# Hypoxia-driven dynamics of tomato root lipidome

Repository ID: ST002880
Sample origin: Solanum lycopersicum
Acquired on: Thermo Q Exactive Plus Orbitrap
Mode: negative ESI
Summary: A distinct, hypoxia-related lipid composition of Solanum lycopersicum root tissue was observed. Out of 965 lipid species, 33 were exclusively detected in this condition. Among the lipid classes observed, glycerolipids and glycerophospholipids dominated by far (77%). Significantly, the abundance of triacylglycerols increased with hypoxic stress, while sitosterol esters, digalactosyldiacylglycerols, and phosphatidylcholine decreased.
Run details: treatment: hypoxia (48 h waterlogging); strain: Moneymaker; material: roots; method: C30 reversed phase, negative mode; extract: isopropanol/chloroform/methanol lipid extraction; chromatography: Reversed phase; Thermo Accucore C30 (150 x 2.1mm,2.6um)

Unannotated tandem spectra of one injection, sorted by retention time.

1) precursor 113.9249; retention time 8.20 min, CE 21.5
68.9943 39
69.9976 34
97.9299 12
113.9249 100

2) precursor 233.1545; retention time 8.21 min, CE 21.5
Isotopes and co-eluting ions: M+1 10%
51.0505 1
61.9936 1
83.0485 1
159.0649 1
188.9418 2
233.1543 100

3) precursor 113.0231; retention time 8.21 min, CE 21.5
68.9942 100

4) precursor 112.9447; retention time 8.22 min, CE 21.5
68.9943 100

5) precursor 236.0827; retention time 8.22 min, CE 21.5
57.0681 9
91.9299 17
103.9188 38
107.9251 14
145.9298 13
174.0091 27
176.0244 64
178.0399 100
190.9270 20
206.9641 10
236.0848 19

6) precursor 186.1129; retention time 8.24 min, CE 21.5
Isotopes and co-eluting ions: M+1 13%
97.9136 4
125.0959 66
127.8883 3
139.8880 3
141.9037 4
142.0945 4
142.8970 8
158.8925 11
186.1128 100

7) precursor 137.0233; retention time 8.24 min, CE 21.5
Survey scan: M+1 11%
66.9020 14
93.0332 100
137.0233 99

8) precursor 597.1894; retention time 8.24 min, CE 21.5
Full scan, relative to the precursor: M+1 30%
100.9323 15
112.9846 10
115.9194 46
122.0282 7
158.9746 100
259.8170 7
352.3184 7
417.8742 8

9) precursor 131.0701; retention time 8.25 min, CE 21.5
71.0189 27
85.0279 6
85.0645 11
87.0436 33
99.9244 49
113.9249 100
131.0701 23

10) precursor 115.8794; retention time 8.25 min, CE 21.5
99.9244 100

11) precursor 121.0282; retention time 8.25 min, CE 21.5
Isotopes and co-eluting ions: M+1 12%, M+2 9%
70.8863 12
92.0244 2
94.0283 9
121.0282 100

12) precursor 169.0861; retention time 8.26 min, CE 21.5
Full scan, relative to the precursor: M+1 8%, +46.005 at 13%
71.0487 7
97.0643 6
125.0597 5
125.0959 100
169.0859 42

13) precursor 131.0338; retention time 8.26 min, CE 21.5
65.0315 6
85.0647 13
87.0437 35
87.0482 5
98.9377 8
99.9242 32
113.9250 100
114.9158 6
131.0340 18

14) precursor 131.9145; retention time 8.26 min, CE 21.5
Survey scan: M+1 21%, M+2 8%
70.3868 7
99.9245 7
100.9321 7
115.9194 100

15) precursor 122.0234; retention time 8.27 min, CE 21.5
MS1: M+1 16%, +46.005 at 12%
70.9340 25
94.0285 36
122.0236 100

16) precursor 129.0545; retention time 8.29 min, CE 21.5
84.9837 35
85.0281 50
88.0440 19
99.9242 100
101.0228 45
129.0546 56

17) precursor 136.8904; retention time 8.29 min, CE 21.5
51.9319 3
63.0736 3
69.9307 2
71.0166 15
93.0332 20
136.8906 100

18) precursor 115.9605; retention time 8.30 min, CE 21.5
99.9244 100
115.9609 7

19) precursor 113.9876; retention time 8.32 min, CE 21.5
68.9943 100
69.0950 17
69.0992 43
69.9976 83
97.9299 28
113.9875 17

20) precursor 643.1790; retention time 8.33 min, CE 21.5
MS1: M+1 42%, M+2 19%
61.0021 5
62.0913 5
82.9593 5
100.9323 25
115.9194 46
127.1554 6
131.1736 6
158.9745 100
284.1662 6
359.8757 6

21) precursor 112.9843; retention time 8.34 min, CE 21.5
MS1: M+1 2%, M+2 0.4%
68.9943 100
112.9842 10

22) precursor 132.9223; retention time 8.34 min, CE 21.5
100.9321 8
115.9194 100
116.9196 5
132.9222 19

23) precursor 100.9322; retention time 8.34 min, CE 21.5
99.9244 33
100.9007 1
100.9246 29
100.9322 100
100.9670 1
101.0226 1

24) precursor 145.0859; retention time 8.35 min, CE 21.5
70.0135 7
70.0177 5
83.0488 4
99.9243 7
100.9322 61
101.9326 6
115.9194 100
116.9194 13

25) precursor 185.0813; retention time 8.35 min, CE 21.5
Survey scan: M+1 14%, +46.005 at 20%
97.0643 7
123.0802 16
125.0959 23
127.0723 6
139.8885 9
140.8989 31
141.0549 6
141.0910 100
156.8936 59
185.0813 68

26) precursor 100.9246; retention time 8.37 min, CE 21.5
99.9244 34
100.8945 1
100.9018 1
100.9246 32
100.9322 100
100.9589 1
100.9663 1
101.0231 1

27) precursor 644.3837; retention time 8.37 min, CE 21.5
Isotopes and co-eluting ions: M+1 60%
100.9323 20
115.9194 40
158.9745 100
159.9746 4

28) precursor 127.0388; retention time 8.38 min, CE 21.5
73.0283 40
83.0490 100
127.0389 60

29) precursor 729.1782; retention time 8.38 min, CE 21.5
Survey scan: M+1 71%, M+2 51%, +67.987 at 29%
91.0206 29
165.0399 100
223.0278 10
239.0598 20
424.1673 4
719.2484 4

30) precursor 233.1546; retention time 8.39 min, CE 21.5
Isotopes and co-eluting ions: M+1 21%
56.9553 1
83.0485 1
159.0651 2
173.1441 1
188.9407 2
230.1627 1
233.1543 100

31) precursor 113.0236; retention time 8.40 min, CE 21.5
68.9943 100

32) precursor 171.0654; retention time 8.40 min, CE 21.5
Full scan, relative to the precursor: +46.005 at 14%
55.9711 8
62.8874 7
111.0799 14
124.8532 8
127.0751 100
127.1115 8
171.0659 45

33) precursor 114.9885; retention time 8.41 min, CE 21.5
68.9943 14
97.9301 8
99.9244 100

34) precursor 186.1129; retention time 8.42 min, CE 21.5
125.0958 68
127.8884 3
141.9038 3
142.8971 6
158.8920 9
186.1127 100

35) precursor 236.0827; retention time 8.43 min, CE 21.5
66.9956 8
66.9991 8
91.9298 16
103.9188 31
116.9043 8
145.9297 13
174.0082 29
176.0243 64
178.0402 100
190.9277 11
203.9408 9
205.9988 9
215.0907 10
236.0842 13

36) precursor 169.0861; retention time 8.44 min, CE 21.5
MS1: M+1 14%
71.0486 8
97.0643 9
125.0593 6
125.0959 100
169.0859 40

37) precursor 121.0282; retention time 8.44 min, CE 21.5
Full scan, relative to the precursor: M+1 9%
70.9552 2
94.0284 4
121.0282 100

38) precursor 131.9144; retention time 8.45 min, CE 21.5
99.9243 7
100.9321 7
115.9194 100

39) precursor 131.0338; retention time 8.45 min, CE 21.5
59.0124 6
83.9398 5
85.0645 18
87.0438 38
99.9242 37
113.9249 100
126.9112 6
131.0341 16

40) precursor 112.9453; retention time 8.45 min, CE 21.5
68.9943 100

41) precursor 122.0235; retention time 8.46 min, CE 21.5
68.9594 100
94.0284 20
122.0235 55

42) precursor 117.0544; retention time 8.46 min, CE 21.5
68.9580 35
73.0279 4
99.9244 100
100.9246 13

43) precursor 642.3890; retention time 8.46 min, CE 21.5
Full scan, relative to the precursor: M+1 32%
56.9386 10
70.8777 23
98.9379 14
113.9249 42
115.9193 21
125.0960 41
156.9801 100
158.9755 23
207.1315 12
247.0231 11
253.0389 13
403.2323 17
404.2383 20
500.3689 32

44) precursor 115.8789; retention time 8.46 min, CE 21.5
99.9244 100
115.8777 5

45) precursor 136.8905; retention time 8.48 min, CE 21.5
74.0782 2
81.0627 2
93.0332 16
136.8906 100

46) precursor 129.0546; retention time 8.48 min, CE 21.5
85.0281 73
99.9245 100
101.0234 22
129.0550 32

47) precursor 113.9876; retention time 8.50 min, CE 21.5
68.9943 100
69.9976 84
97.9297 36
113.9876 17

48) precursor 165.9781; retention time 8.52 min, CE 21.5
165.8356 7
165.9781 100
166.0137 5
166.0498 14

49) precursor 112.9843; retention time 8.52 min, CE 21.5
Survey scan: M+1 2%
68.9943 100
112.9843 9

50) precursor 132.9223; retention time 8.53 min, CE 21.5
100.9322 7
115.9194 100
132.9223 19

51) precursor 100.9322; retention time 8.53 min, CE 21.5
99.9244 27
100.9023 1
100.9247 26
100.9322 100
100.9655 1

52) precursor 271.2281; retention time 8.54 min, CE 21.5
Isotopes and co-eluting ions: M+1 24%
58.0257 2
271.2283 100

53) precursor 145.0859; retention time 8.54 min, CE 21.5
70.0675 10
99.9244 8
100.9322 68
101.9323 8
115.9194 100
116.9195 10
116.9273 5

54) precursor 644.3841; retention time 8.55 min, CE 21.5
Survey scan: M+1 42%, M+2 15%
100.9322 19
115.9194 43
158.9745 100

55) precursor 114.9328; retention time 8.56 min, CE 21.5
68.9942 14
97.9300 13
99.9244 85
114.9328 100

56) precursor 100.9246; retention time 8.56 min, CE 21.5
99.9244 34
100.9010 1
100.9246 32
100.9322 100
100.9670 1

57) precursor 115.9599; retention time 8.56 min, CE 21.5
99.9243 100
115.9611 4

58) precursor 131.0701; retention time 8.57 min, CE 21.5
85.0644 13
87.0436 25
98.9375 6
99.9243 24
113.9249 100
131.0700 14

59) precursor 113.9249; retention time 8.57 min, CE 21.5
68.9942 35
69.9976 26
97.9299 12
113.9249 100

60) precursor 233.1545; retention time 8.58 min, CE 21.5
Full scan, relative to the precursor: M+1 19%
53.0094 1
83.0485 1
122.9923 1
159.0652 2
204.1664 1
216.1581 1
225.2706 1
233.1542 100

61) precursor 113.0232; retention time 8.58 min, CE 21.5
68.9943 100

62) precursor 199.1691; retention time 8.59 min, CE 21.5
96.9245 8
97.9298 9
99.9247 9
110.9413 8
153.0904 5
155.1067 41
155.8931 7
156.8940 10
166.8899 7
182.8613 6
199.1698 100

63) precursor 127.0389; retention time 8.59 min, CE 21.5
81.0328 32
83.0486 100
88.9621 35
127.0387 74
